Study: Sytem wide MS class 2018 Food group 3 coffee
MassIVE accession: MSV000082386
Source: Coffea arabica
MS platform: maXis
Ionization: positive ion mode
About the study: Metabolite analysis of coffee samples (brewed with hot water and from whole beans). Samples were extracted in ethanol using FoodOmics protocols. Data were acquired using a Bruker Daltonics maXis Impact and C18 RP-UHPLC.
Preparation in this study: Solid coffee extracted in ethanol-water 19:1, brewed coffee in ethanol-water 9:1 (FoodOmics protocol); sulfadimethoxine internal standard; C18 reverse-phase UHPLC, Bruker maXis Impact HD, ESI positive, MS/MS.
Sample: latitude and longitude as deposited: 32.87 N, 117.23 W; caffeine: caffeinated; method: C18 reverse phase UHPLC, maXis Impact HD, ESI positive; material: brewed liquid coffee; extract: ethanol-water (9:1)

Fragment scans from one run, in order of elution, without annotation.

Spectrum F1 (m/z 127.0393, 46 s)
mid-size peaks [15-50%]: [109.0290]
big peaks [>50%]: [127.0394]

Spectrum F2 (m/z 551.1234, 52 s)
small peaks [<15%]: [117.0347; 135.0446; 136.0451; 145.0292; 164.0435; 237.0072; 255.0184; 273.0281; 323.0463; 333.0262; 375.0389; 387.0589; 393.0503; 411.0585; 430.0739; 447.0811]
mid-size peaks [15-50%]: [429.0693]
big peaks [>50%]: [163.0391]

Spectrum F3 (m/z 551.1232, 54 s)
small peaks [<15%]: [117.0337; 135.0456; 145.0291; 164.0420; 195.0877; 237.0069; 255.0163; 273.0242; 333.0285; 341.0557; 375.0375; 393.0467; 394.0547; 411.0608; 412.0642; 429.0717; 430.0853]
big peaks [>50%]: [163.0384]

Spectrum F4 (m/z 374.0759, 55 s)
small peaks [<15%]: [117.0356; 145.0297; 163.0875; 164.0398; 185.0194; 215.0558; 237.0049; 255.0184; 273.0283; 359.0740; 372.1435]
mid-size peaks [15-50%]: [135.0438]
big peaks [>50%]: [163.0388]

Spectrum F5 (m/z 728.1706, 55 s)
small peaks [<15%]: [135.0431; 145.0268; 164.0438; 185.0219; 197.0444; 215.0523; 355.1036; 359.0736; 379.0908; 411.0539; 429.0723; 573.0919]
mid-size peaks [15-50%]: [378.0884]
big peaks [>50%]: [163.0392; 377.0851]

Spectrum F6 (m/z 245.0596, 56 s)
small peaks [<15%]: [80.0517; 81.0531; 96.0466; 97.0103; 98.0090; 123.0441; 137.0676; 143.0349; 144.0281; 145.0276; 158.9749; 170.0261; 174.0934; 195.9482; 228.1068]
mid-size peaks [15-50%]: [108.0431; 114.0374]
big peaks [>50%]: [142.0313]

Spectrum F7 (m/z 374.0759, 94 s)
small peaks [<15%]: [117.0341; 124.9922; 137.0612; 152.9826; 161.0094; 164.0420; 185.0168; 189.0068; 203.0233; 215.0534; 231.0151; 255.0163; 267.0380; 273.0288]
mid-size peaks [15-50%]: [135.0439; 145.0275; 249.0273]
big peaks [>50%]: [163.0384]

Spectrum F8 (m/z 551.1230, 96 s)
small peaks [<15%]: [135.0427; 145.0281; 164.0430; 195.0855; 249.0265; 267.0412; 345.0423; 405.0729; 411.0575; 429.0669]
mid-size peaks [15-50%]: [197.1295]
big peaks [>50%]: [163.0393]

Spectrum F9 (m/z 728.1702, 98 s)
small peaks [<15%]: [179.0328; 197.1290; 215.0507; 374.0759; 378.0911]
mid-size peaks [15-50%]: [163.0389]
big peaks [>50%]: [377.0842]

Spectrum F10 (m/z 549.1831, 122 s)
small peaks [<15%]: [138.0664; 164.0427; 196.0907]
mid-size peaks [15-50%]: [163.0394]
big peaks [>50%]: [195.0881]

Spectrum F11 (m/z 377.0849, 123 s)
small peaks [<15%]: [117.0333; 136.0423; 185.0223; 194.0782; 196.0908; 197.0406; 216.0613; 251.0229; 269.0317; 331.0727; 359.0718]
mid-size peaks [15-50%]: [138.0659; 163.0392; 215.0525]
big peaks [>50%]: [195.0884; 377.0826]

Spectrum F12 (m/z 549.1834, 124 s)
small peaks [<15%]: [138.0663; 164.0425; 196.0908]
mid-size peaks [15-50%]: [163.0393]
big peaks [>50%]: [195.0880]

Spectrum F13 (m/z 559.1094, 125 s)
small peaks [<15%]: [117.0350; 135.0438; 145.0288; 164.0432; 195.0869; 234.9707; 302.9934; 330.9898; 363.0178; 373.0008; 378.9908; 379.9934; 391.0100; 410.0256; 411.0225; 427.0356]
mid-size peaks [15-50%]: [409.0207]
big peaks [>50%]: [163.0390]

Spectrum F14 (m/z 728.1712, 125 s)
small peaks [<15%]: [164.0430; 215.0559; 359.0753; 374.0759; 378.0889; 411.0607; 429.0695; 551.1226; 585.1136; 586.1130]
mid-size peaks [15-50%]: [163.0392]
big peaks [>50%]: [377.0851]

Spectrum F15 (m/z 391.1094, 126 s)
small peaks [<15%]: [163.0388; 196.0909]
mid-size peaks [15-50%]: [138.0660]
big peaks [>50%]: [195.0881]

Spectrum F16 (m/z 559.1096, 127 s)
small peaks [<15%]: [117.0341; 135.0439; 145.0282; 164.0430; 195.0879; 248.9458; 252.9797; 326.9954; 330.9934; 363.0160; 373.0017; 377.0824; 378.9897; 391.0098; 410.0216; 427.0328]
mid-size peaks [15-50%]: [409.0210]
big peaks [>50%]: [163.0394]

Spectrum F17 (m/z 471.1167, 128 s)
small peaks [<15%]: [135.0439; 138.0569; 143.0023; 145.0286; 164.0419; 185.0150; 218.9963; 231.0169; 237.0090; 249.0288; 255.0167; 273.0283; 393.0516; 405.0722; 429.0724]
mid-size peaks [15-50%]: [195.0882; 411.0618]
big peaks [>50%]: [163.0393]

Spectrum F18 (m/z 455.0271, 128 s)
small peaks [<15%]: [117.0329; 135.0438; 145.0311; 164.0422; 234.9678; 248.9470; 251.9731; 252.9785; 276.9819; 302.9969; 312.9800; 326.9995; 330.9891; 345.0048; 373.0027; 409.0212]
mid-size peaks [15-50%]: [195.0879]
big peaks [>50%]: [163.0391]

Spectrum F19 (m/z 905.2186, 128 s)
small peaks [<15%]: [164.0436; 283.0583; 375.0777; 405.0718; 411.0596; 429.0720; 517.1328; 552.1276; 567.0992; 586.1106; 748.1460]
mid-size peaks [15-50%]: [195.0879; 551.1240; 551.6254; 585.1123; 747.1433]
big peaks [>50%]: [163.0393; 374.0772]

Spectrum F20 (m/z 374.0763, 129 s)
small peaks [<15%]: [107.0501; 117.0340; 145.0285; 161.0123; 164.0388; 185.0153; 189.0104; 195.0881; 197.0412; 213.0062; 237.0089; 255.0181; 359.0740]
mid-size peaks [15-50%]: [135.0428; 215.0543; 273.0288]
big peaks [>50%]: [163.0395]

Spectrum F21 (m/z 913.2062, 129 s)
small peaks [<15%]: [164.0428; 195.0896; 355.1037; 377.0793; 378.9903; 410.0257; 427.0322; 559.1166; 571.0578; 572.0526; 589.0601; 601.0854; 747.1415; 764.1230; 765.1162]
mid-size peaks [15-50%]: [409.0253; 763.1169]
big peaks [>50%]: [163.0391]

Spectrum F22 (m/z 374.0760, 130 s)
small peaks [<15%]: [117.0351; 124.9893; 135.0436; 136.0473; 143.0024; 161.0102; 164.0414; 185.0141; 189.0090; 195.0872; 203.0215; 213.0064; 237.0087; 249.0288; 255.0166]
mid-size peaks [15-50%]: [145.0303; 273.0273]
big peaks [>50%]: [163.0392]

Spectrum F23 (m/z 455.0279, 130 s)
small peaks [<15%]: [117.0349; 145.0285; 165.0426; 195.0886; 196.0896; 234.9727; 248.9465; 253.9824; 276.9745; 302.9932; 326.9915; 330.9885; 331.9883; 372.9985; 391.0127]
mid-size peaks [15-50%]: [135.0442; 252.9792]
big peaks [>50%]: [163.0389]

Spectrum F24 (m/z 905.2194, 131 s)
small peaks [<15%]: [135.0449; 164.0443; 195.0877; 283.0589; 355.1030; 375.0754; 411.0680; 551.6249; 552.1313; 567.1167; 585.1172; 586.1271; 748.1479; 749.1492]
mid-size peaks [15-50%]: [374.0748; 551.1285; 747.1443]
big peaks [>50%]: [163.0388]

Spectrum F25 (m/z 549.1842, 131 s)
small peaks [<15%]: [135.0449; 138.0664; 145.0284; 164.0418; 196.0902; 411.0645; 429.0742]
big peaks [>50%]: [163.0393; 195.0881]

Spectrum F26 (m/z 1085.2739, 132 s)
small peaks [<15%]: [164.0421; 374.0791; 379.0911; 551.1235; 551.6271; 747.1431; 748.1442]
mid-size peaks [15-50%]: [163.0394; 378.0882]
big peaks [>50%]: [377.0848]

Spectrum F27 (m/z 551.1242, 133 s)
small peaks [<15%]: [135.0435; 138.0675; 145.0290; 164.0427; 196.0915; 255.0186; 273.0283; 393.0513; 411.0609; 429.0718]
big peaks [>50%]: [163.0394; 195.0882]

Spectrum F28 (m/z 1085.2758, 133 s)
small peaks [<15%]: [164.0422; 374.0756; 379.0915; 551.1269; 747.1444; 748.1487]
mid-size peaks [15-50%]: [163.0391; 378.0877]
big peaks [>50%]: [377.0847]

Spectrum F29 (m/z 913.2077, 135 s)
small peaks [<15%]: [145.0297; 164.0435; 177.0547; 178.0561; 355.1061; 374.0760; 378.9896; 391.0131; 571.0516; 572.0536; 745.1051; 747.1447; 748.1441; 761.1581; 763.1202; 764.1212]
mid-size peaks [15-50%]: [409.0229]
big peaks [>50%]: [163.0389]

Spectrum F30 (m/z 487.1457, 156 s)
small peaks [<15%]: [135.0462; 145.0276; 163.0075; 164.0436; 312.1340]
big peaks [>50%]: [163.0401]

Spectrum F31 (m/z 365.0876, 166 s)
small peaks [<15%]: [111.0445; 145.0299; 164.0434]
mid-size peaks [15-50%]: [135.0449]
big peaks [>50%]: [163.0393]

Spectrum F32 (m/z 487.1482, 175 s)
small peaks [<15%]: [111.0427; 135.0448; 164.0404; 313.1254; 361.1339; 485.1463]
mid-size peaks [15-50%]: [327.1322]
big peaks [>50%]: [163.0393]

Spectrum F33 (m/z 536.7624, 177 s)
small peaks [<15%]: [84.0448; 110.0710; 129.0669; 240.0945; 255.0650; 325.2002; 326.0735; 535.2343; 536.7661]
mid-size peaks [15-50%]: [137.0248; 163.0385; 166.0971; 265.0512; 284.0655; 301.0718; 307.1802; 325.0711]
big peaks [>50%]: [283.0589]

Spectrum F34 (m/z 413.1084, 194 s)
small peaks [<15%]: [111.0462; 117.0345; 135.0447; 145.0283; 147.0458; 148.0480; 164.0433; 177.0551; 181.0506; 201.0485; 219.0659]
big peaks [>50%]: [163.0387]

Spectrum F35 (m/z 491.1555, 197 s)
small peaks [<15%]: [111.0448; 137.0598; 138.0259; 138.0569; 161.0613; 207.0681; 211.1443; 212.1474; 253.0885; 255.0615; 257.0792; 272.0972; 489.1823; 489.2075]
mid-size peaks [15-50%]: [163.0390; 189.0544; 271.0980]
big peaks [>50%]: [137.0232]

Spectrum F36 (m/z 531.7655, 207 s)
small peaks [<15%]: [115.0852; 135.0449; 136.0774; 139.0398; 145.0312; 164.0432; 181.0492; 195.0860; 248.9485; 252.9824; 338.0982; 378.9900; 391.0103; 409.0268; 529.1854; 530.2068]
mid-size peaks [15-50%]: [337.0929]
big peaks [>50%]: [163.0392]

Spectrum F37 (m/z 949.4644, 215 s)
small peaks [<15%]: [110.0731; 155.0921; 163.0379; 296.1499; 324.1448; 341.1743; 368.1544; 385.1839; 479.1884; 496.2150; 581.3049; 609.2990; 610.3023; 795.3751; 932.4389; 933.4418; 947.3312]
big peaks [>50%]: [949.4642]

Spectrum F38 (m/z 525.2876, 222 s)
small peaks [<15%]: [145.0303; 177.0573; 219.1042; 236.1006; 258.0740; 303.1031; 334.1054; 339.0885; 343.0875; 352.1201; 366.1358; 466.1903; 508.1581; 522.2915]
mid-size peaks [15-50%]: [163.0402; 522.1750; 523.1829]
big peaks [>50%]: [525.2888]

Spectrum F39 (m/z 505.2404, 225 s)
small peaks [<15%]: [135.0428; 137.0612; 139.0402; 147.0472; 150.0918; 163.0389; 228.1219; 240.0947; 255.0676; 257.0819; 311.0964; 314.1036; 330.1320; 502.1732; 503.1857]
big peaks [>50%]: [505.2404]

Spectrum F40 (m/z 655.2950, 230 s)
small peaks [<15%]: [110.0717; 177.0553; 213.0921; 213.1259; 293.1542; 312.1697; 331.1808; 374.1206; 652.2420; 653.2070; 653.2542]
mid-size peaks [15-50%]: [147.0443; 163.0397; 311.1636; 330.1795; 348.1894]
big peaks [>50%]: [329.1756; 347.1853]

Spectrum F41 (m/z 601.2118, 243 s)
small peaks [<15%]: [127.0400; 135.0456; 145.0273; 145.0508; 164.0430; 189.0528; 229.1081; 245.0835; 247.1192; 248.1270; 257.0806; 299.0881; 397.1303; 582.2308; 598.1805; 598.2216; 599.2770]
big peaks [>50%]: [163.0394]

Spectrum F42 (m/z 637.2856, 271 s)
small peaks [<15%]: [85.0277; 149.0590; 163.0400; 195.0853; 293.1551; 303.1023; 312.1715; 399.1064; 491.2297; 492.2325; 634.2098; 635.1951; 635.2320; 635.2764]
mid-size peaks [15-50%]: [147.0438; 311.1647; 330.1816]
big peaks [>50%]: [329.1748]

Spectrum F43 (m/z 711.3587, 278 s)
small peaks [<15%]: [84.0483; 128.0411; 169.0853; 211.0950; 248.1200; 257.0803; 285.1869; 289.1216; 708.2206; 708.2601; 708.3112; 711.3491]
mid-size peaks [15-50%]: [85.0668; 127.0394; 145.0492; 163.0399; 229.1082]
big peaks [>50%]: [247.1167]

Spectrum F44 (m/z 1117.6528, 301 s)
small peaks [<15%]: [163.0411; 211.0950; 229.1034; 248.1181; 281.1494; 285.1870; 428.2200; 489.3110; 590.3542; 671.4244; 688.3430; 689.4212; 760.4557; 761.4679; 873.5613; 874.5505]
mid-size peaks [15-50%]: [247.1185]
big peaks [>50%]: [1117.6497]

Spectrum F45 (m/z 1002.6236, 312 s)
small peaks [<15%]: [163.0395; 489.3055; 590.3516; 591.3546; 671.4116; 687.4094; 689.4228; 760.4581; 761.4745; 873.5375; 874.5483]
big peaks [>50%]: [1002.6209]

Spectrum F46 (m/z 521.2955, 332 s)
small peaks [<15%]: [225.1212; 296.1295; 362.2047; 363.2127; 410.2214]
mid-size peaks [15-50%]: [409.2170]
big peaks [>50%]: [295.1271; 408.2095; 521.2965]

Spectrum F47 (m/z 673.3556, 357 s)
small peaks [<15%]: [371.1668; 372.1732]
big peaks [>50%]: [673.3563]

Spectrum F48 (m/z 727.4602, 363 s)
small peaks [<15%]: [72.0826; 86.0973; 157.1340; 173.1286; 185.1278; 245.1854; 314.1801; 366.2405; 384.2494; 596.3669]
mid-size peaks [15-50%]: [295.1658; 395.2375; 413.2480; 484.2863]
big peaks [>50%]: [313.1772; 394.2343; 412.2446; 483.2817]

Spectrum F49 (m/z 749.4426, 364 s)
small peaks [<15%]: [477.2678; 523.2734; 524.2739; 525.2740; 590.3448; 591.3610; 592.3323; 618.3611; 637.3608; 638.3665; 705.4132; 706.4225; 731.4385]
mid-size peaks [15-50%]: [636.3591]
big peaks [>50%]: [749.4421]

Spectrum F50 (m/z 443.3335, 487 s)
small peaks [<15%]: [182.9511; 256.0040; 335.1676; 336.1703]
big peaks [>50%]: [443.3342]

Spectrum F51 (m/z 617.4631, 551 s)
small peaks [<15%]: [289.9480; 290.9265; 291.9373; 331.9627; 351.9576; 352.9406; 373.9678; 395.9676; 416.9489; 455.9839]
mid-size peaks [15-50%]: [393.9706; 413.9756; 415.9761; 475.9918; 477.9914; 558.0156]
big peaks [>50%]: [540.0040; 617.4617]

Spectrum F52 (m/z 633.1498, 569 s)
big peaks [>50%]: [633.1501]

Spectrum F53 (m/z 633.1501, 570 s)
small peaks [<15%]: [598.8965]
big peaks [>50%]: [633.1525]

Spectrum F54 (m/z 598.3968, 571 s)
small peaks [<15%]: [368.9557]
big peaks [>50%]: [598.4000]

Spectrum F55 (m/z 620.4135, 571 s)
small peaks [<15%]: [289.9429; 290.9272; 331.9530; 351.9569; 353.9559; 413.9766; 415.9724; 457.9818; 478.9900; 541.0093; 559.0196; 620.4140]
mid-size peaks [15-50%]: [393.9714; 455.9876; 475.9918; 477.9886; 558.0167]
big peaks [>50%]: [540.0044]

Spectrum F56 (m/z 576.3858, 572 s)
big peaks [>50%]: [576.3864]

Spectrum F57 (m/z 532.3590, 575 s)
big peaks [>50%]: [532.3602]

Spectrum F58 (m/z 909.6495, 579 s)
small peaks [<15%]: [305.9749]
big peaks [>50%]: [909.6504]

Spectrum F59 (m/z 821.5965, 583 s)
small peaks [<15%]: [184.0713; 185.0784]
big peaks [>50%]: [821.5950]

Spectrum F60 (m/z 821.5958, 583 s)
small peaks [<15%]: [185.0810]
mid-size peaks [15-50%]: [184.0727]
big peaks [>50%]: [821.5939]

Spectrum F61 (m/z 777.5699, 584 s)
small peaks [<15%]: [185.0745]
mid-size peaks [15-50%]: [184.0742]
big peaks [>50%]: [777.5705]

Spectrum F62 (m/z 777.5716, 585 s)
small peaks [<15%]: [124.9999; 775.6704]
big peaks [>50%]: [184.0742; 777.5701]

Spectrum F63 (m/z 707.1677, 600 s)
big peaks [>50%]: [707.1699]

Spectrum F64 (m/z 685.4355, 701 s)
small peaks [<15%]: [683.4460]
big peaks [>50%]: [685.4356]

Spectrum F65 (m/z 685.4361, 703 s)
big peaks [>50%]: [685.4353]

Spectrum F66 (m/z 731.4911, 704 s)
small peaks [<15%]: [69.0472; 495.2712; 607.3873; 663.4741; 685.4324; 689.4388; 728.4464]
mid-size peaks [15-50%]: [686.4412; 688.4462]
big peaks [>50%]: [687.4418]

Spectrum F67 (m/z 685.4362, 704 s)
big peaks [>50%]: [685.4360]

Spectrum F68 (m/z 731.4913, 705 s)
small peaks [<15%]: [69.0465; 74.0984; 551.3278; 685.4354]
mid-size peaks [15-50%]: [686.4377; 688.4474]
big peaks [>50%]: [687.4427]

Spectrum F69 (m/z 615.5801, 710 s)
small peaks [<15%]: [613.3383]
big peaks [>50%]: [615.5785]

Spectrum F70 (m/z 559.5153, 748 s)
mid-size peaks [15-50%]: [557.4373]
big peaks [>50%]: [559.5184]

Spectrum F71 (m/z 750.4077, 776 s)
small peaks [<15%]: [693.3450; 713.3821]
mid-size peaks [15-50%]: [710.3822; 711.3820; 712.3839]
big peaks [>50%]: [709.3783]

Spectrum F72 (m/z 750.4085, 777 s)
small peaks [<15%]: [713.3887]
mid-size peaks [15-50%]: [712.3810]
big peaks [>50%]: [709.3799; 710.3847; 711.3817]

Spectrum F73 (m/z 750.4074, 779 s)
small peaks [<15%]: [713.3861]
mid-size peaks [15-50%]: [710.3832; 711.3796; 712.3833]
big peaks [>50%]: [709.3807]

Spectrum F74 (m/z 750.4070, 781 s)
small peaks [<15%]: [693.3514; 713.3876]
mid-size peaks [15-50%]: [710.3840; 711.3798; 712.3861]
big peaks [>50%]: [709.3809]
